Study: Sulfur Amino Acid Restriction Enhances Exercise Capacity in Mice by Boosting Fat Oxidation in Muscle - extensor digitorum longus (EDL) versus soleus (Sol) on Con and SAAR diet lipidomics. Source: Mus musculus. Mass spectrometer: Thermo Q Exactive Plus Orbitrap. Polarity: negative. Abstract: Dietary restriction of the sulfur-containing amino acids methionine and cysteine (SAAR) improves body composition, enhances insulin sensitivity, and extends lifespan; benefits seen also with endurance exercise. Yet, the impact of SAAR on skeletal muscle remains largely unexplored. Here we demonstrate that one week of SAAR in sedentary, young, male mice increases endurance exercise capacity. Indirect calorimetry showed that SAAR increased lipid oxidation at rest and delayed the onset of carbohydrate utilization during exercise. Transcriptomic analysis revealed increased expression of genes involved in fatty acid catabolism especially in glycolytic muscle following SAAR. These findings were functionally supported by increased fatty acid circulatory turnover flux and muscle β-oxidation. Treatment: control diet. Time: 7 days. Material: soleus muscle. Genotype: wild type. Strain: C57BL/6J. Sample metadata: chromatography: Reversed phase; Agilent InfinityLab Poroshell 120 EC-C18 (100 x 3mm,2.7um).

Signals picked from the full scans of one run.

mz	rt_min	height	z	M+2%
431.229	5.57	5.8e5	-	-
341.109	5.57	5.1e5	-	-
669.335	5.57	2.5e5	-	-
263.994	5.57	1.8e5	-	-
465.235	5.62	2.3e5	-	-
509.261	5.64	8.5e5	1	-
219.845	5.64	6.7e5	-	-
329.176	5.64	4.1e5	-	-
451.220	5.64	3.2e5	-	-
505.230	5.69	2.5e5	-	-
451.255	5.69	2.1e5	-	-
393.214	5.69	1.9e5	-	-
265.850	5.69	1.4e5	-	-
435.224	5.71	7.4e5	1	-
539.271	5.71	2.4e5	-	-
389.197	5.71	1.7e5	-	-
505.266	5.76	7.1e5	-	-
646.294	5.76	1.1e5	-	-
259.816	5.78	4.6e5	-	-
221.843	5.78	4.3e5	-	-
377.218	5.78	2.3e5	-	-
303.181	5.78	2.1e5	-	-
421.172	5.81	6.0e5	1	-
489.271	5.81	3.9e5	1	-
387.167	5.81	1.4e5	-	-
361.223	5.81	1.3e5	-	-
647.292	5.81	9.4e4	-	-
651.324	5.83	4.6e5	-	-
397.127	5.83	1.9e5	-	-
418.217	5.83	1.0e5	-	-
622.275	5.85	9.9e4	-	-
799.397	5.88	1.4e5	-	-
417.214	5.90	4.5e5	-	-
511.232	5.90	4.2e5	-	-
727.376	5.90	2.9e5	-	-
509.297	5.92	1.1e5	-	-
653.340	5.95	4.8e5	-	-
801.413	5.95	1.6e5	-	-
676.304	5.95	1.0e5	-	-
245.139	5.95	1.0e5	-	-
